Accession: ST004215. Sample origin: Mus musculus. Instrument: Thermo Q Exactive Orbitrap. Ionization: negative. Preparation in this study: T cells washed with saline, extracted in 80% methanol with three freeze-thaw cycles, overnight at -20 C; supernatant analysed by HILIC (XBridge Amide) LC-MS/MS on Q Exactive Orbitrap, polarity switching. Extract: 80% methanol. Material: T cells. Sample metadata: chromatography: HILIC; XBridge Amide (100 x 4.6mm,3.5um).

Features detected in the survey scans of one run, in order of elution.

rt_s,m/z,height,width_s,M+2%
777,61.0203,3.8e4,47,-
777,210.9318,3.0e4,7,-
779,180.0878,3.7e5,435,-
779,130.0823,3.5e5,23,-
779,130.0510,3.2e5,29,-
779,263.4750,3.1e5,27,-
779,217.0029,2.5e5,51,-
779,528.9731,1.9e5,20,-
779,587.9798,1.5e5,30,-
779,402.0113,9.6e4,20,-
779,543.9440,9.4e4,25,-
779,294.4846,8.4e4,25,-
779,538.9601,8.2e4,15,-
779,119.1716,6.1e4,22,-
779,204.9705,6.0e4,27,-
779,286.9736,4.1e4,22,-
779,77.0155,2.8e4,42,-
779,341.0260,2.7e4,12,-
781,130.2431,2.8e5,17,-
781,140.9711,2.8e5,18,-
781,96.0091,4.1e4,150,-
781,528.4689,4.0e4,10,-
781,129.7770,3.3e4,30,-
781,120.0349,2.3e4,61,-
783,116.1048,4.6e4,49,-
783,319.0435,2.6e4,13,-
784,89.0220,2.8e5,23,-
784,119.0304,7.1e4,18,-
784,262.9550,5.4e4,64,-
784,174.9924,3.6e4,64,-
786,116.0675,1.1e5,25,-
786,185.0931,6.2e4,371,-
786,179.0826,3.0e4,10,-
786,123.0201,2.4e4,22,-
786,178.0508,2.4e4,25,-
788,92.0346,4.2e5,40,-
788,101.0354,1.0e5,413,-
788,140.9983,9.0e4,29,-
788,256.2362,8.4e4,316,-
788,130.1045,6.5e4,22,-
788,589.9785,4.0e4,23,-
788,146.0821,3.7e4,63,-
788,260.1121,3.3e4,153,-
788,100.9854,3.1e4,71,-
788,182.0572,2.8e4,63,-
788,249.1133,2.7e4,27,-
789,178.9727,2.5e5,85,-
789,259.0221,1.0e5,27,-
789,141.0634,9.4e4,19,-
789,157.1234,4.6e4,63,-
789,60.9930,3.5e4,18,-
791,129.0192,8.6e4,23,-
791,141.0297,7.7e4,30,-
791,176.9837,4.4e4,42,-
791,119.0406,2.6e4,10,-
791,137.9964,2.3e4,25,-
794,78.9592,3.9e5,17,-
794,89.0219,3.8e5,17,-
794,116.0774,4.8e4,24,-
796,89.0018,1.6e5,42,-
796,130.0470,1.3e5,25,-
796,196.9831,3.6e4,24,-
796,207.0886,3.4e4,34,-
796,118.9998,3.3e4,44,-
798,158.9951,3.9e4,29,-
798,142.0408,2.8e4,49,-
799,89.0349,5.9e4,8,-
801,463.9993,3.2e4,19,-
803,535.0839,1.1e5,19,-
803,116.0676,1.0e5,35,-
803,119.0306,7.9e4,37,-
803,101.0606,4.3e4,49,-
803,180.0415,2.9e4,49,-
804,92.0346,4.7e5,14,-
804,442.0171,1.8e5,24,-
804,284.2675,2.4e4,25,-
806,129.0193,1.1e5,20,-
806,542.8982,3.8e4,31,-
806,175.0725,3.1e4,51,-
806,152.0467,2.4e4,8,-
808,504.9429,4.0e5,27,-
808,129.9326,1.9e5,20,-
808,564.9527,1.3e5,17,-
808,526.9247,1.1e5,25,-
808,226.1196,5.8e4,131,-
808,586.9343,3.5e4,34,-
808,116.0573,3.0e4,102,-
810,240.9768,4.7e5,19,-
810,251.9615,1.5e5,15,-
810,520.9170,7.8e4,19,-
810,742.0712,5.9e4,15,-
810,149.0470,5.6e4,44,-
810,535.5848,4.9e4,19,-
811,130.0825,4.0e5,46,-
811,281.9720,3.2e5,19,-
811,128.0305,3.3e4,22,-
811,425.0810,3.1e4,15,-
811,138.0307,2.7e4,15,-
813,120.0383,4.3e5,158,-
813,89.0470,1.9e5,20,-
813,633.1292,1.9e5,17,-
813,130.1268,1.6e5,31,-
813,89.0339,1.2e5,12,-
813,130.1042,9.6e4,25,-
813,306.0659,7.1e4,15,-
813,282.9710,4.2e4,22,-
813,139.0150,3.6e4,229,-
813,119.0697,3.2e4,98,-
813,241.1194,2.8e4,24,-
815,92.0345,4.6e5,8,-
815,131.0843,1.6e5,54,-
815,613.1436,7.9e4,15,-
815,241.4786,5.9e4,31,-
815,655.1104,4.0e4,15,-
815,152.0353,2.4e4,32,-
816,649.1034,4.7e4,12,-
816,220.9708,2.5e4,24,-
818,89.1127,3.2e5,19,-
818,612.1505,2.2e5,17,-
818,60.0198,3.2e4,24,-
818,205.0725,2.8e4,32,-
818,569.0358,2.6e4,12,-
820,130.2431,2.4e5,17,-
820,305.5703,1.7e5,15,-
820,116.2030,9.4e4,34,-
820,90.0306,3.2e4,12,-
821,157.9942,1.8e5,543,-
821,88.9372,1.6e5,17,-
821,130.1281,1.2e5,20,-
821,130.0975,6.4e4,44,-
821,115.0594,4.2e4,172,-
821,634.1319,3.9e4,14,-
821,134.0174,2.8e4,73,-
821,124.0505,2.5e4,31,-
823,131.0842,1.4e5,7,-
823,99.0087,4.1e4,80,-
823,116.0435,3.0e4,56,-
823,128.0391,2.5e4,12,-
823,198.9754,2.5e4,17,-
825,116.0759,1.2e5,103,-
825,119.0393,7.4e4,131,-
825,141.0623,6.7e4,10,-
825,326.1107,6.0e4,289,-
825,166.0590,4.7e4,32,-
825,115.0037,4.0e4,41,-
825,128.0403,3.4e4,10,-
825,87.0454,2.8e4,32,-
827,191.0560,9.3e4,522,-
827,89.0152,8.6e4,19,-
827,143.1076,4.0e4,46,-
827,119.0406,3.2e4,14,-
828,116.0753,1.0e5,96,-
828,89.0354,8.2e4,10,-
828,241.1193,3.5e4,17,-
828,319.1300,3.2e4,185,-
828,141.0361,2.8e4,26,-
828,267.2326,2.7e4,41,-
830,88.9360,2.4e5,10,-
830,89.0024,1.9e5,27,-
830,129.9307,1.7e5,10,-
830,102.0560,8.0e4,177,-
830,140.8403,7.5e4,7,-
830,115.9398,6.4e4,17,-
830,207.0508,4.7e4,19,-
830,118.8982,4.3e4,37,-
830,141.0629,4.3e4,10,-
830,116.1060,3.8e4,10,-
830,293.1757,3.6e4,42,-
830,60.0198,3.1e4,14,-
830,199.1338,2.8e4,29,-
832,92.0346,4.5e5,19,-
832,190.1085,5.9e4,449,-
832,94.0299,3.5e4,164,-
832,276.9495,2.5e4,38,-
833,130.0826,3.5e5,61,-
833,141.0115,1.3e5,27,-
833,68.0142,9.8e4,250,-
833,119.0305,6.8e4,92,-
833,199.0724,3.8e4,114,-
833,292.4735,3.0e4,14,-
833,161.0568,2.7e4,73,-
835,154.9283,4.0e4,189,-
835,137.9964,2.5e4,50,-
835,161.0357,2.4e4,14,-
835,265.0743,2.3e4,14,-
837,89.0462,1.0e5,9,-
838,158.0612,2.7e4,29,-
838,156.9840,2.4e4,12,-
842,88.9362,2.7e5,15,-
842,129.9310,2.0e5,17,-
842,176.0928,3.9e4,34,-
844,120.0383,4.3e5,39,-
844,89.1127,2.7e5,15,-
844,503.9589,1.3e5,14,-
844,185.0819,5.7e4,299,-
844,282.4790,3.4e4,15,-
844,124.0509,3.0e4,20,-
844,100.0402,2.7e4,22,-
845,130.0511,3.3e5,72,-
845,402.0112,2.6e5,15,-
